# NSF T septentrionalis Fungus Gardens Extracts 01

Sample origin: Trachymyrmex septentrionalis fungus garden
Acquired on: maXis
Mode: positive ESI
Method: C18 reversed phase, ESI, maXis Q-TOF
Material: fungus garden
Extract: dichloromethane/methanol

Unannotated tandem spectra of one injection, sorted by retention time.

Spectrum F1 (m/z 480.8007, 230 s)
mz,intensity
169.0827,56
174.0994,48
177.1133,56
195.1303,82
210.1011,98
217.1140,67
219.1314,50
221.1399,79
223.1542,46
224.0666,46
263.1095,56
283.1735,52
311.9427,48
317.1593,71
344.0444,45
347.1587,55
352.9844,57
375.2034,45
384.9370,60
389.6646,47
393.2234,61
401.0226,63
407.1025,54
408.8188,55
411.1942,45
436.2155,46
445.2020,49
447.2140,78
447.7363,59
448.2347,60
479.2490,100

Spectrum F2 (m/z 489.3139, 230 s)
mz,intensity
177.1143,52
188.1020,53
199.1282,57
208.0964,48
221.1351,56
229.1550,83
240.1115,51
284.0129,41
287.1434,57
289.1070,41
308.0302,53
319.9884,50
320.1047,43
327.2166,82
340.1640,55
342.8051,41
375.1991,68
375.4176,47
391.2116,44
393.0739,48
403.8397,42
435.2211,100
447.2338,63
469.7560,45
479.2447,63
486.2479,50

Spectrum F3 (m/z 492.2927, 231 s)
mz,intensity
177.1103,97
226.1160,39
284.1330,36
305.1536,80
331.1791,52
435.2271,100
437.2368,35
469.2459,37
479.2590,46
482.2707,40

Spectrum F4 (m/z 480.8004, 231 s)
mz,intensity
177.1125,99
179.1173,34
195.1215,42
201.1105,34
221.1433,100
233.0900,29
239.1454,47
241.0527,36
277.1501,27
283.1298,25
283.1810,38
299.0668,26
303.9850,39
305.1260,26
321.9784,36
324.9241,40
331.1995,24
332.9801,29
343.1956,26
347.1737,36
350.0658,26
359.2785,37
360.0243,25
371.2260,27
386.0976,34
391.1866,35
395.2347,29
405.2568,24
435.2223,44
447.7399,24
448.1400,26
466.2150,33
479.2516,45

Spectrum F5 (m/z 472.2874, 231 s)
mz,intensity
177.1129,60
244.9533,35
250.0889,33
257.0292,26
277.0997,31
279.2570,33
280.8528,30
283.1781,30
284.1797,34
287.1507,25
303.1540,25
307.1942,25
308.1596,38
318.1721,26
320.9734,25
347.9315,24
359.0166,24
372.0052,41
396.1899,26
400.0278,24
410.0602,27
425.2122,28
447.2332,26
452.1639,43
463.2456,27
463.2701,32
467.1888,25
469.2374,54
469.7520,100
470.7480,32

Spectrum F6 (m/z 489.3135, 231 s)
mz,intensity
177.1138,100
199.1298,58
217.0990,66
221.1444,79
229.1568,66
240.9853,45
265.1580,68
278.1054,47
283.1876,59
287.1480,72
318.1532,47
321.8761,53
323.1377,45
331.1688,86
332.1909,52
372.1788,48
375.2008,47
391.1968,97
399.0193,62
401.2055,45
409.1693,60
427.6560,56
435.2196,95
447.2200,48
469.7516,95
474.1250,45
479.2578,63
481.2703,82

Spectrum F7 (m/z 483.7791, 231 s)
mz,intensity
177.1150,93
215.0678,60
219.0941,56
221.1395,55
240.1509,100
243.1153,55
248.0676,67
265.1670,66
280.9489,68
282.9484,68
288.1421,59
305.1608,84
329.0618,63
339.2192,62
345.0552,57
356.0480,73
368.8843,68
400.3794,73
450.2196,63
461.2625,67
463.2689,78
481.2464,55

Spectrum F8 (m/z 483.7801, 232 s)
mz,intensity
177.1094,52
202.9622,78
213.0426,47
221.1334,52
227.1361,43
243.1138,44
246.8705,41
257.1143,66
293.1415,45
298.9971,60
303.1426,66
311.9900,55
318.9580,69
326.0172,68
327.7377,58
333.1847,47
339.0829,48
355.8604,100
370.9044,43
419.2282,43
422.2440,70
455.0972,43
463.2490,42
479.3541,46
481.2319,47

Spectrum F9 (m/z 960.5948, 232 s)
mz,intensity
177.1208,93
221.1365,69
239.1468,80
265.1679,100
283.1761,80
351.2071,67
355.2315,61
403.0605,72
420.9742,63
422.1250,59
471.1401,56
509.1325,66
549.1213,69
553.9180,59
606.1638,63
624.9584,74
628.1108,72
662.0167,57
671.7888,74
678.3623,79
686.3745,63
690.1969,63
708.0288,63
710.0950,61
726.8199,61
729.1317,61
747.7249,73
760.7674,66
783.1717,83
785.0703,54
786.0533,57
790.6198,60
943.5399,71
944.5594,54
945.5806,54
960.6063,83

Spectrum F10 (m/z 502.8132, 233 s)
mz,intensity
176.8991,41
177.1150,100
204.0697,56
221.1134,32
221.1377,46
239.1567,59
245.0487,32
247.1338,51
251.0865,36
259.9647,34
285.0611,44
286.8818,36
292.1020,37
294.1558,36
335.1224,35
338.1201,35
359.9960,44
367.3664,46
390.0208,44
391.2006,55
393.2214,39
399.9580,30
420.1053,38
421.9502,51
447.1277,40
458.7344,38
472.2687,38
483.1462,32
501.2694,46

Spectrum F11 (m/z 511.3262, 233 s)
mz,intensity
177.1107,100
189.1088,40
196.0878,26
219.1368,24
237.1334,34
243.1212,25
248.0358,40
262.1192,32
288.1549,29
305.1367,24
330.1057,28
331.1733,35
342.1643,25
347.1617,44
349.1841,26
391.1621,24
394.8049,23
400.1059,24
415.0941,22
420.9953,23
435.2057,37
464.2132,30
481.2613,31
491.7569,34
507.2672,29

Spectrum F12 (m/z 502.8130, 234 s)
mz,intensity
177.1128,100
183.0267,24
202.1485,22
221.1368,35
223.1591,20
239.1499,40
265.1537,24
291.1811,31
350.1860,22
352.1924,20
356.9478,23
364.0737,22
374.9501,25
375.1958,40
384.1995,20
399.0760,21
411.0174,31
415.0318,20
430.9695,20
432.2528,22
436.2355,27
437.2361,19
467.1270,31
501.2589,29

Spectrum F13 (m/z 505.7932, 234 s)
mz,intensity
177.1125,100
194.1426,37
199.0905,33
214.0804,37
221.1332,36
226.1113,39
237.1301,43
254.1374,37
281.1159,36
303.0724,40
305.1501,57
317.1066,59
324.6552,41
330.9803,30
331.1654,39
337.1011,34
349.1869,47
360.8963,53
375.1891,53
385.4760,32
391.1983,42
412.0193,32
479.2375,57

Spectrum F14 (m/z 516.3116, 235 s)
mz,intensity
177.1142,17
199.0860,14
226.1185,17
243.1175,17
259.9416,15
271.1408,15
287.1504,14
305.1655,13
337.9057,14
347.1679,13
347.9499,20
361.0122,25
365.1067,17
373.1861,14
383.7452,16
397.0291,13
419.2222,29
435.2153,21
471.0983,17
479.2510,19
481.2657,16
513.2773,100
513.7775,77
514.2722,37
514.7839,24

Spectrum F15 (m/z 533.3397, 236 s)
mz,intensity
178.1147,38
188.1035,50
196.0853,53
199.1202,40
209.1173,44
221.1360,100
223.1515,37
236.1615,37
278.2160,33
287.1461,51
303.0080,34
303.1126,38
305.1577,35
309.1908,67
327.2015,62
331.1700,38
375.4427,35
383.1540,44
392.1978,40
397.2440,34
424.4813,76
435.2270,42
459.2760,37
513.2781,34
531.2180,42

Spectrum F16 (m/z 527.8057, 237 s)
mz,intensity
168.1035,70
175.0039,49
177.1100,96
188.1053,50
213.0845,45
248.8075,42
253.0816,51
261.1307,71
283.0760,44
287.1510,61
297.1009,44
324.1181,51
337.1076,93
349.2165,47
350.1830,42
367.0490,51
376.8354,43
389.8917,45
395.4816,61
430.9353,53
435.2242,92
436.2336,57
481.2752,100
509.0966,58
523.2704,82
524.7593,99

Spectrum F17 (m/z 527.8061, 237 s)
mz,intensity
177.1107,100
179.1332,54
199.0998,43
199.1251,67
237.0181,49
265.1640,45
298.8931,39
327.2037,46
337.1289,41
345.9224,47
347.1042,43
347.1613,69
349.1934,47
371.2413,40
381.0176,38
388.0672,43
388.1824,44
391.1978,51
419.2590,47
429.0607,48
434.4949,49
436.8951,40
438.2354,37
444.9355,61
463.9859,40
479.2487,60
491.1763,39
498.2927,78
518.8889,47
525.2894,40

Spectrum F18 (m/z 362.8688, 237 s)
mz,intensity
196.0879,62
218.0943,89
233.0894,56
234.9979,34
240.1111,56
241.0504,100
249.1143,47
250.0462,58
257.9237,54
258.1124,57
262.0598,55
262.1245,77
262.2529,42
263.1050,59
263.1590,56
269.0588,43
277.0195,69
277.1035,49
279.0980,38
301.1464,49
301.9799,42
304.1503,47
305.1500,42
321.1163,82
322.1344,73
331.1579,52
343.2486,42
344.1265,35
347.0957,70
350.1786,45
359.1764,53
360.2548,66
361.0754,41

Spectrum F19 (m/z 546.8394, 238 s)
mz,intensity
174.0581,40
177.1135,63
192.1004,58
195.1257,45
199.1219,86
228.1322,40
275.1167,46
283.1725,98
305.1541,55
309.1963,58
319.1210,47
320.1175,41
362.9889,51
373.2222,39
379.9041,44
390.1418,47
390.2026,44
391.1958,57
392.2036,40
393.2045,100
399.0905,49
435.2361,45
444.8903,46
467.5051,40
483.1877,42
485.1485,45
485.6852,45
507.2799,70
513.7723,75
514.2697,40
524.2603,76
524.7515,58
525.2836,40

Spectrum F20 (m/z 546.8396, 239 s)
mz,intensity
177.1115,100
188.0995,32
196.0831,24
219.1236,30
221.1334,24
232.1304,26
239.1484,33
265.1597,39
276.0309,23
281.1013,28
283.1672,36
304.1490,28
323.0270,23
326.1362,26
329.1233,25
331.1753,41
338.1247,24
365.0815,26
382.9392,36
408.7258,30
418.0752,23
435.2156,40
441.1495,35
463.2449,26
479.2444,31
481.2590,34
482.2823,25
492.1193,26
507.2840,26
544.2715,26
545.2772,50

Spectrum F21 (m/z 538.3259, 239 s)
mz,intensity
175.0961,18
177.1111,36
188.0242,19
194.0183,20
221.1340,46
255.0605,17
262.1255,17
284.1359,31
308.1853,22
320.1180,24
326.1275,18
329.0226,18
376.8823,17
393.1696,20
393.2040,25
405.1730,18
408.0811,21
419.2204,18
426.9079,16
427.0357,18
446.0980,20
479.1309,17
502.1500,17
505.8098,21
517.1500,17
535.2908,30
535.7888,100
536.2083,27
536.7905,27

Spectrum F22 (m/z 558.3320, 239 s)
mz,intensity
177.1160,38
188.1003,17
199.0997,18
219.1252,16
327.1996,17
349.1856,19
365.1433,16
388.9115,25
390.9002,100
391.1975,16
393.2051,17
406.8995,27
408.9072,46
409.9113,16
410.8998,18
419.2244,24
479.2425,24
523.2834,25
535.2946,29
551.3018,28

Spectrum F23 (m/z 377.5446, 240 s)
mz,intensity
217.0450,44
240.1085,61
253.0952,46
254.1045,39
262.1285,70
262.9407,40
277.0941,100
280.1532,65
320.1226,80
333.1587,42
335.1753,42
336.6522,39
347.1532,55
354.0862,51
359.1932,46
362.2695,42
366.9549,39

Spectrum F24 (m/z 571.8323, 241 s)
mz,intensity
166.0887,19
177.1164,55
177.1708,23
221.1368,100
239.1509,20
306.1571,20
323.9651,20
331.1700,59
332.1796,29
342.1728,19
346.9283,19
371.2276,21
384.9886,22
405.9609,21
418.9912,23
419.2142,21
435.2219,29
438.2476,21
440.2015,21
450.0765,20
459.1926,22
473.2829,24
474.2992,20
487.9796,19
568.3040,32
569.3230,22

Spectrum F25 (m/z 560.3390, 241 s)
mz,intensity
168.1072,15
175.1001,16
177.1171,12
199.1274,18
210.0410,14
221.1389,41
244.1289,16
249.1422,17
251.1418,16
265.1657,13
267.1009,12
275.0966,16
336.0948,13
354.8866,13
370.1901,13
375.1978,17
395.0983,13
403.1313,21
406.1580,14
412.9145,14
466.1772,13
468.9380,13
483.0754,14
489.1743,13
498.2006,14
501.8457,12
531.2759,17
557.2961,43
557.8004,100
558.3101,38
558.8061,16

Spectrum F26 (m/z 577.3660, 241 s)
mz,intensity
176.1030,17
177.1110,100
179.1401,11
203.1258,14
221.1393,50
222.1434,14
265.1676,29
283.1789,16
305.9279,12
308.7948,12
309.1887,34
311.2130,19
331.1750,15
351.1937,14
359.2231,12
394.1929,11
397.2493,13
419.2126,13
437.2322,17
441.2660,18
468.2395,11
507.2851,17
523.2659,25
525.2823,13
567.3221,16
569.3111,11

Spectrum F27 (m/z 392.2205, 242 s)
mz,intensity
177.1119,45
182.0627,39
208.9767,29
240.1082,34
249.0255,30
250.0330,30
261.1431,29
262.1303,100
286.2181,37
306.1447,64
349.1886,54
372.1854,35
389.3178,30
390.1732,47
390.2494,33

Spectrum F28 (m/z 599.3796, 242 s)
mz,intensity
177.1110,100
178.1167,11
201.1123,11
221.1435,22
222.1481,10
244.1237,13
262.1349,9
265.1659,26
275.0331,9
276.0796,10
306.1634,9
313.9361,10
350.0815,10
353.2128,12
383.0331,9
393.2096,13
401.2022,15
428.2318,11
435.9896,10
458.1608,9
463.2410,19
479.2425,13
492.2082,9
526.1412,9
579.3181,8

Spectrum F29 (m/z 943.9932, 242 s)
mz,intensity
277.0981,11
279.1030,25
304.1484,10
323.0812,10
326.0882,12
340.1550,17
367.0800,12
375.1356,11
377.0537,11
398.1169,12
401.9140,15
448.9726,14
473.0204,13
537.9991,15
540.2820,10
541.2783,14
580.8187,11
581.9636,12
587.2192,13
598.7403,11
609.4460,11
614.9411,11
640.9225,14
661.8761,16
715.9153,10
723.1058,11
754.0810,12
776.9649,11
790.9966,10
796.5392,12
797.0017,10
816.2743,14
826.9672,15
827.9237,15
854.4550,11
943.9890,100

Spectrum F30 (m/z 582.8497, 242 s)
mz,intensity
168.1066,19
177.1161,45
178.1154,24
182.0697,20
201.0863,22
233.1460,26
239.1483,35
247.9352,24
305.1402,20
326.1389,18
327.2101,22
418.9576,29
435.2122,19
453.1035,24
458.9543,20
459.1938,27
463.8712,18
474.9774,21
551.3386,24
569.4700,19
579.3172,100
579.8057,54
580.3182,18
580.8035,28
580.9820,23
581.1229,19
581.3110,26

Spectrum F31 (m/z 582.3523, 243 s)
mz,intensity
177.1159,53
199.0930,24
203.1217,19
221.1519,27
236.1081,20
303.1595,21
305.1549,23
353.0379,34
372.2307,21
419.9531,19
424.4758,22
431.1361,26
442.0298,18
470.2079,26
481.2566,21
492.2041,20
505.2331,31
515.2468,20
537.2133,18
538.9001,19
543.6981,18
545.2511,26
570.3300,19
579.2711,19
579.3207,100
579.8009,51
580.3181,66

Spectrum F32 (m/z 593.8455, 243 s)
mz,intensity
175.0953,38
177.1114,76
199.1030,70
221.1384,100
222.9704,35
223.1583,38
247.1008,30
291.1204,28
303.1409,35
309.1897,32
325.0587,37
331.1728,35
351.2037,38
407.0595,28
409.1886,41
435.2196,53
437.2322,38
481.2667,31
507.2728,46
513.2866,30
525.2809,29
537.1176,30
590.8209,34

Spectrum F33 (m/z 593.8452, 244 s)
mz,intensity
177.1115,90
201.1263,60
202.1167,59
221.1452,48
222.1588,52
223.1485,63
239.1410,58
265.1727,56
271.0904,47
283.1817,49
288.8923,50
326.2158,47
344.1236,65
346.1666,66
369.1337,62
372.0181,53
391.2080,76
393.2084,100
421.2186,48
423.1018,73
435.0045,73
437.0990,54
437.2338,76
480.4831,73
497.1229,60
497.1686,46
503.5146,47
523.2968,70
551.3119,77
591.2665,51

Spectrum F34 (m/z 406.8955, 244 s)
mz,intensity
227.0701,55
228.9763,72
233.0726,90
240.1120,100
243.1302,52
257.0712,52
259.0815,65
277.0855,52
305.1706,54
328.1588,63
365.1482,63
373.0817,49
374.1942,49
375.1982,62
395.2116,56
403.1995,70

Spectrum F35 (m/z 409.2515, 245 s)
mz,intensity
193.9920,56
195.0796,43
196.0843,100
205.0511,40
205.0900,55
238.1309,41
263.1866,50
310.9678,43
329.1330,40
331.1783,49
345.1895,45
350.0708,50
363.1701,81
371.2037,51
391.1623,39
393.2054,93
393.8678,61
394.2036,47
404.7036,48

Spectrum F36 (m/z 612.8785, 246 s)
mz,intensity
166.1045,23
175.0999,15
177.1118,100
199.1290,25
221.1367,70
238.1783,17
250.7930,17
265.1624,22
266.1702,31
319.9469,16
344.0267,15
371.2220,24
375.0113,15
402.9124,15
425.0810,15
431.2229,15
463.2560,22
465.0937,18
480.2379,17
481.4943,22
512.9255,16
521.0043,16
523.2767,26
530.9009,20
531.2447,18
538.5696,17
554.8943,16
577.3021,23
578.2830,15
579.8090,27
579.8355,22
587.2507,15

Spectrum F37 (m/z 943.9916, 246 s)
mz,intensity
281.1860,9
314.9865,9
336.1486,14
365.1436,20
371.1168,11
377.0822,13
430.2332,11
441.1927,17
451.4835,14
480.8986,11
484.7731,14
494.8935,12
530.0541,16
530.7170,12
548.9883,9
552.1337,12
582.0114,14
611.8608,10
625.0053,11
630.8412,9
683.0353,10
684.9287,13
696.0396,12
704.9170,15
712.8520,11
713.4589,9
726.9417,9
727.8217,14
768.9648,12
770.5524,11
802.7234,10
811.2742,11
823.1522,12
909.1512,11
937.0134,9
943.9882,100

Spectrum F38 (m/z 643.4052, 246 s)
mz,intensity
177.1122,100
178.1111,37
188.1060,43
202.1197,25
221.1374,68
239.1467,20
254.1408,21
265.1686,56
283.1768,59
309.1865,25
338.0929,25
371.2415,27
375.2137,35
395.2328,36
395.4860,28
412.9110,26
419.2264,41
425.2037,25
479.2597,20
547.3198,27
550.5848,20
551.2988,21
559.9329,21
567.2119,20
569.3267,40

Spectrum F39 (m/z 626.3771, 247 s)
mz,intensity
188.1000,18
199.1274,24
219.1323,17
221.1427,36
252.0970,23
265.1670,19
270.1217,17
287.1483,18
303.1422,17
309.1823,18
325.0626,22
331.1631,19
336.1766,22
345.2071,14
349.1764,15
372.2315,18
383.8646,14
393.2036,22
419.2200,15
437.9608,20
455.1080,15
513.0968,14
546.5493,24
561.1701,16
623.3393,100
623.8416,36
624.3393,74
624.8353,20

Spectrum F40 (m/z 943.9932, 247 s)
mz,intensity
309.1389,23
364.0096,15
379.6860,11
382.4207,18
389.0391,18
418.1608,13
453.0258,10
473.9739,10
479.7843,12
519.7224,13
530.2257,13
536.2668,17
539.0744,13
613.9171,14
654.1401,11
656.8505,11
668.0426,11
672.7086,13
674.6243,9
690.0952,11
690.2556,10
709.0449,12
710.2112,10
727.7570,12
749.0657,11
752.1862,14
783.2744,15
786.9438,13
795.2888,10
798.2515,16
831.9308,13
832.2912,10
836.3049,12
846.6679,11
909.3402,11
943.9923,100
